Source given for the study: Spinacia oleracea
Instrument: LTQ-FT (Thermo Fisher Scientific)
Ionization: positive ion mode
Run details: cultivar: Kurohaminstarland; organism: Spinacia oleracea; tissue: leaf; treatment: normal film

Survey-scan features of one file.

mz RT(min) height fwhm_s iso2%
425.270 30.01 9.3e3 11 -
614.270 30.04 1.7e4 16 -
691.051 30.04 1.6e4 12 -
552.847 30.04 1.4e4 12 -
789.775 30.04 1.4e4 16 -
502.589 30.04 9.7e3 10 -
809.397 30.07 7.9e3 21 -
394.870 30.10 9.5e3 5 -
1044.563 30.10 9.0e3 17 -
378.030 30.10 8.2e3 64 -
350.117 30.13 2.8e4 83 -
1045.568 30.13 1.9e4 17 -
1045.367 30.15 2.9e4 17 -
1044.767 30.15 2.6e4 15 -
691.034 30.15 2.0e4 21 -
614.256 30.15 1.9e4 12 -
1155.846 30.15 1.5e4 8 -
460.694 30.15 1.3e4 24 -
425.259 30.15 1.2e4 15 -
921.368 30.15 1.2e4 21 -
1307.434 30.15 8.3e3 7 -
349.578 30.18 1.5e4 7 -
869.419 30.18 1.2e4 8 -
394.874 30.18 1.1e4 35 -
1382.003 30.18 1.1e4 39 -
1398.315 30.18 1.1e4 5 -
1105.616 30.18 1.1e4 39 -
233.057 30.18 9.5e3 7 -
501.146 30.18 9.4e3 7 -
691.021 30.21 1.8e4 42 -
382.030 30.21 8.9e3 53 -
974.533 30.21 7.6e3 8 -
614.244 30.24 1.8e4 30 -
552.822 30.24 1.7e4 8 -
502.566 30.24 1.2e4 19 -
460.685 30.24 1.0e4 26 -
691.010 30.26 1.8e4 12 -
614.234 30.26 1.8e4 9 -
552.812 30.26 1.5e4 11 -
789.724 30.26 1.4e4 11 -
394.866 30.26 1.3e4 9 -
502.557 30.26 1.1e4 14 -
425.242 30.26 1.1e4 14 -
460.678 30.26 1.1e4 14 -
368.541 30.26 7.6e3 9 -
611.288 30.30 2.4e4 442 -
394.869 30.33 9.4e3 12 -
541.282 30.39 1.6e4 11 -
308.001 30.39 1.2e4 13 -
425.249 30.39 1.1e4 24 -
368.550 30.39 7.6e3 30 -
691.059 30.42 1.6e4 11 -
614.276 30.42 1.6e4 13 -
460.711 30.42 8.0e3 18 -
996.151 30.42 7.9e3 20 -
615.405 30.42 7.9e3 85 -
347.077 30.45 2.3e4 11 -
789.754 30.48 1.3e4 16 -
669.146 30.50 1.9e4 9 -
789.739 30.57 1.4e4 27 -
609.266 30.59 1.6e4 1092 -
552.837 30.59 1.3e4 39 -
812.420 30.59 1.2e4 71 -
309.998 30.59 1.1e4 25 -
425.266 30.59 1.0e4 21 -
304.640 30.59 8.4e3 153 -
691.027 30.62 1.7e4 20 -
460.686 30.62 1.0e4 14 -
368.551 30.62 7.7e3 14 -
551.854 30.68 1.4e4 12 -
614.249 30.71 1.5e4 21 -
541.615 30.77 8.4e3 50 -
691.064 30.80 1.1e4 9 -
394.895 30.80 1.0e4 9 -
425.266 30.80 9.6e3 14 -
614.280 30.80 9.4e3 30 -
789.764 30.83 1.3e4 18 -
309.998 30.83 1.1e4 13 -
1382.048 30.83 9.7e3 23 -
552.841 30.86 1.3e4 14 -
1105.655 30.86 1.1e4 16 -
1105.616 30.89 8.9e3 14 -
614.237 30.89 8.9e3 13 -
691.011 30.89 7.8e3 11 -
614.267 30.92 1.7e4 53 -
691.049 30.92 1.6e4 22 -
460.702 30.92 1.1e4 39 -
502.587 30.92 9.7e3 18 -
552.845 30.95 1.3e4 20 -
308.001 30.95 1.0e4 29 -
394.890 30.95 1.0e4 16 -
691.025 30.98 1.4e4 14 -
236.184 31.10 2.4e4 20 -
308.001 31.10 1.1e4 11 -
394.886 31.10 1.1e4 17 -
614.251 31.13 1.7e4 12 -
381.036 31.13 1.2e4 151 -
309.998 31.13 1.1e4 12 -
382.030 31.13 8.6e3 30 -
653.152 31.16 1.1e4 7 -
356.585 31.16 1.0e4 9 -
793.402 31.19 1.4e4 24 -
394.882 31.19 1.3e4 19 -
828.129 31.22 9.6e3 7 -
236.184 31.25 2.2e4 15 -
827.632 31.25 2.1e4 15 -
552.833 31.25 1.7e4 21 -
1382.031 31.25 1.2e4 14 -
425.260 31.25 1.1e4 21 -
439.358 31.25 7.6e3 17 -
1002.756 31.28 1.4e4 12 -
1002.956 31.28 1.3e4 12 -
1002.551 31.28 1.3e4 9 -
1003.155 31.28 1.2e4 10 -
1002.355 31.28 1.0e4 17 -
996.157 31.28 9.1e3 15 -
996.353 31.28 8.0e3 19 -
1240.696 31.31 2.3e4 14 -
614.239 31.31 1.7e4 12 -
552.816 31.31 1.5e4 7 -
394.868 31.31 1.1e4 9 -
425.241 31.31 7.9e3 12 -
359.738 31.31 7.6e3 46 -
818.413 31.31 7.6e3 35 -
789.732 31.33 1.5e4 9 -
827.465 31.33 1.4e4 14 -
828.457 31.33 1.4e4 7 -
460.687 31.33 9.8e3 10 -
828.135 31.33 9.3e3 15 -
614.223 31.33 9.1e3 14 -
691.023 31.36 1.9e4 9 -
645.293 31.36 1.9e4 9 -
552.822 31.36 1.7e4 9 -
661.288 31.36 1.6e4 12 -
394.878 31.36 1.2e4 12 -
1105.615 31.36 1.2e4 10 -
921.354 31.36 1.1e4 9 -
502.568 31.36 1.1e4 9 -
1240.447 31.36 1.0e4 10 -
993.314 31.36 8.9e3 17 -
368.554 31.36 8.4e3 26 -
359.733 31.36 7.7e3 61 -
1240.946 31.39 2.6e4 19 -
993.961 31.39 2.4e4 23 -
308.001 31.39 1.3e4 23 94
541.617 31.39 8.5e3 17 -
827.800 31.42 1.5e4 24 -
1105.646 31.45 1.0e4 11 -
614.263 31.48 1.9e4 9 -
691.044 31.48 1.8e4 9 -
552.839 31.48 1.5e4 9 -
789.761 31.48 1.5e4 9 -
502.582 31.48 1.2e4 10 -
394.888 31.48 1.2e4 11 -
368.560 31.48 8.8e3 9 -
541.282 31.60 2.2e4 91 -
236.184 31.60 2.2e4 14 -
309.998 31.60 1.3e4 16 -
552.824 31.63 1.3e4 16 -
789.732 31.63 1.2e4 11 -
425.250 31.63 1.0e4 18 -
394.874 31.63 9.6e3 11 -
460.685 31.63 9.0e3 11 -
614.247 31.66 1.6e4 13 -
691.027 31.69 1.6e4 14 -
460.691 31.69 1.0e4 27 -
1105.630 31.69 9.8e3 22 -
425.252 31.69 9.0e3 16 -
731.294 31.75 1.5e4 7 -
747.289 31.75 1.1e4 9 -
789.745 31.78 1.5e4 39 -
552.835 31.78 1.5e4 9 -
308.001 31.78 1.4e4 38 -
993.359 31.78 8.5e3 18 -
614.267 31.86 1.5e4 11 -
921.396 31.86 1.1e4 29 -
1382.058 31.86 9.6e3 14 -
502.587 31.86 9.6e3 16 -
394.885 31.93 1.1e4 20 -
425.263 31.93 1.1e4 29 -
691.077 31.99 1.8e4 11 -
552.860 31.99 1.4e4 5 -
394.904 31.99 1.0e4 9 -
425.281 31.99 9.4e3 13 -
405.207 31.99 9.4e3 521 -
502.604 31.99 8.8e3 37 -
921.423 32.02 9.4e3 22 -
713.173 32.05 2.6e4 11 -
614.294 32.05 1.5e4 15 -
552.868 32.05 1.2e4 7 -
425.286 32.05 9.1e3 11 -
382.030 32.05 7.6e3 36 -
541.282 32.08 2.2e4 55 -
614.262 32.14 1.7e4 15 -
552.837 32.14 1.6e4 9 -
350.117 32.17 2.6e4 85 -
614.274 32.23 1.8e4 37 -
552.848 32.23 1.5e4 26 -
502.592 32.23 1.1e4 28 -
368.571 32.23 8.5e3 28 -
803.260 32.26 1.9e4 17 -
614.284 32.26 1.8e4 23 -
309.998 32.26 1.3e4 41 -
308.001 32.26 1.2e4 13 -
1105.671 32.26 1.1e4 26 -
1382.071 32.26 1.1e4 26 -
1338.097 32.26 1.1e4 11 -
425.279 32.26 1.1e4 17 -
1004.030 32.30 1.3e4 19 -
189.017 32.30 7.6e3 146 -
804.063 32.33 2.1e4 23 -
394.896 32.33 1.1e4 43 -
425.273 32.33 9.7e3 30 -
460.711 32.33 9.2e3 17 -
1005.578 32.33 9.1e3 19 -
691.066 32.36 1.8e4 35 -
552.857 32.36 1.5e4 19 -
381.036 32.36 1.3e4 19 -
394.900 32.36 1.1e4 13 -
502.597 32.36 1.1e4 15 -
460.717 32.36 1.0e4 25 -
921.406 32.36 1.0e4 8 -
927.461 32.39 1.6e4 7 -
795.418 32.39 1.0e4 9 -
236.184 32.45 2.4e4 22 -
460.706 32.45 9.1e3 55 -
614.256 32.52 1.7e4 17 -
552.832 32.52 1.6e4 9 -
425.259 32.52 1.1e4 9 -
921.382 32.52 1.0e4 18 -
1382.044 32.52 1.0e4 15 -
502.577 32.52 9.4e3 11 -
460.696 32.52 9.3e3 6 -
502.585 32.55 9.7e3 19 -
818.414 32.55 8.4e3 25 -
1105.650 32.58 1.0e4 13 -
691.033 32.61 1.6e4 17 -
789.747 32.61 1.3e4 15 -
502.572 32.61 1.0e4 17 -
460.692 32.61 9.4e3 17 -
828.439 32.61 8.9e3 7 -
425.254 32.61 8.8e3 17 -
309.998 32.67 1.3e4 18 -
304.640 32.67 7.9e3 18 -
691.068 32.70 1.3e4 9 -
552.856 32.70 9.6e3 10 -
1105.691 32.73 9.6e3 10 -
394.898 32.73 9.2e3 19 -
236.184 32.76 2.1e4 19 -
797.434 32.76 1.9e4 9 -
614.292 32.76 1.6e4 12 -
789.799 32.76 1.2e4 12 -
394.906 32.76 1.0e4 7 -
425.283 32.76 8.9e3 5 -
691.054 32.81 1.6e4 12 -
614.272 32.81 1.4e4 14 -
552.847 32.81 1.3e4 25 -
381.036 32.81 1.3e4 68 -
425.268 32.81 1.2e4 16 -
502.585 32.81 1.0e4 18 -
1105.655 32.81 9.9e3 9 -
394.891 32.84 1.1e4 71 -
614.241 32.87 1.6e4 16 -
691.018 32.87 1.5e4 7 -
552.819 32.87 1.4e4 14 -
394.874 32.87 1.0e4 9 -
425.247 32.87 9.5e3 11 -
460.687 32.87 9.4e3 23 -
215.164 32.87 8.3e3 11 -
552.805 32.96 1.1e4 11 -
502.565 32.99 9.0e3 16 -
351.121 33.02 7.6e3 14 -
631.334 33.05 2.2e4 9 -
1105.630 33.05 1.1e4 13 -
394.883 33.05 9.6e3 11 -
470.358 33.05 8.5e3 91 -
316.285 33.08 2.4e4 7 -
614.250 33.08 1.8e4 20 -
552.826 33.08 1.6e4 20 -
789.741 33.08 1.4e4 20 -
667.131 33.08 1.3e4 13 -
425.253 33.08 1.2e4 18 -
394.878 33.08 1.2e4 14 -
502.572 33.08 1.2e4 11 -
1382.018 33.08 1.1e4 16 -
460.692 33.08 1.1e4 13 -
744.491 33.08 1.1e4 112 -
368.557 33.08 8.7e3 9 -
1141.660 33.08 8.0e3 44 -
691.029 33.11 1.8e4 14 -
614.275 33.17 1.0e4 9 -
449.267 33.17 9.5e3 36 -
659.273 33.20 1.5e4 9 -
551.854 33.23 1.1e4 70 -
309.998 33.26 1.5e4 44 -
308.001 33.26 1.2e4 37 -
1105.649 33.26 1.0e4 23 -
502.586 33.26 1.0e4 12 -
460.702 33.26 9.7e3 11 -
614.266 33.29 1.6e4 9 -
394.890 33.29 1.1e4 11 -
541.616 33.32 9.6e3 52 -
394.899 33.32 9.1e3 11 -
1382.089 33.32 8.4e3 12 -
921.406 33.32 8.1e3 14 -
236.184 33.35 2.3e4 12 -
614.280 33.35 1.2e4 11 -
789.787 33.35 1.1e4 12 -
460.710 33.35 8.7e3 16 -
425.273 33.35 7.6e3 27 -
745.273 33.38 1.1e4 9 -
308.001 33.38 1.0e4 11 -
394.902 33.38 8.0e3 14 -
681.146 33.44 2.6e4 11 -
691.050 33.44 1.7e4 13 -
502.588 33.44 1.1e4 13 -
460.705 33.44 1.1e4 11 -
304.640 33.44 7.6e3 111 -
697.141 33.47 2.7e4 11 -
614.270 33.47 1.7e4 9 -
552.844 33.47 1.5e4 13 -
425.266 33.47 1.3e4 40 -
921.388 33.47 9.0e3 18 -
691.012 33.56 1.1e4 11 -
552.808 33.56 9.5e3 11 -
614.246 33.59 1.7e4 11 -
394.878 33.59 1.2e4 9 -
502.568 33.59 1.1e4 7 -
921.359 33.59 1.0e4 11 -
460.688 33.59 1.0e4 11 -
928.492 33.62 1.1e4 7 -
614.258 33.65 1.5e4 32 -
691.039 33.65 1.5e4 25 -
552.833 33.65 1.2e4 20 -
789.755 33.65 1.2e4 27 -
394.884 33.65 1.0e4 24 -
425.255 33.65 1.0e4 41 -
460.695 33.65 9.2e3 29 -
1382.032 33.65 9.2e3 15 -
666.371 33.68 2.5e4 9 -
921.375 33.68 9.8e3 15 -
381.036 33.74 1.1e4 32 -
651.136 33.77 1.4e4 9 -
614.276 33.77 1.3e4 13 -
552.852 33.77 1.1e4 11 -
308.001 33.80 1.5e4 13 -
309.998 33.80 1.2e4 31 -
1382.010 33.86 9.3e3 9 -
470.358 33.89 9.9e3 50 -
425.264 33.89 9.2e3 25 -
541.282 33.92 2.4e4 93 -
394.893 33.95 9.3e3 13 -
812.419 33.98 1.4e4 94 -
614.271 34.01 1.5e4 34 -
394.885 34.04 8.0e3 11 -
1105.652 34.07 1.0e4 38 -
552.833 34.10 1.4e4 27 -
541.617 34.10 9.6e3 29 -
236.184 34.16 2.6e4 21 -
691.037 34.16 1.7e4 18 -
789.770 34.19 1.5e4 36 -
614.284 34.22 9.5e3 11 -
552.857 34.22 8.1e3 20 -
789.792 34.24 8.5e3 32 -
913.480 34.28 2.8e4 9 -
394.888 34.28 1.2e4 9 -
502.582 34.28 1.2e4 34 -
930.508 34.28 7.7e3 7 -
795.418 34.31 1.5e4 11 -
812.444 34.31 8.7e3 7 -
541.615 34.34 8.8e3 56 -
425.266 34.34 8.2e3 14 -
1289.172 34.34 7.8e3 9 -
1276.924 34.37 3.1e4 11 -
691.021 34.37 1.4e4 11 -
552.824 34.37 1.2e4 18 -
308.001 34.37 1.2e4 7 -
1021.943 34.37 7.6e3 9 -
691.033 34.40 1.9e4 16 -
552.831 34.40 1.5e4 20 -
649.396 34.40 1.3e4 9 -
394.883 34.40 1.2e4 16 -
460.693 34.40 1.0e4 16 -
368.556 34.40 9.1e3 13 -
614.254 34.43 1.8e4 18 -
789.749 34.43 1.4e4 14 -
425.256 34.43 1.2e4 14 -
502.574 34.43 1.1e4 18 -
1105.631 34.43 1.0e4 14 -
1382.021 34.43 9.9e3 14 -
448.247 34.43 7.7e3 9 -
309.998 34.45 1.3e4 27 -
394.879 34.48 9.7e3 14 -
839.372 34.54 3.1e4 44 11
460.701 34.54 1.0e4 41 -
856.398 34.57 7.6e3 38 -
236.184 34.61 2.2e4 24 -
789.773 34.61 1.5e4 7 -
394.896 34.61 1.1e4 13 -
502.590 34.61 1.1e4 11 -
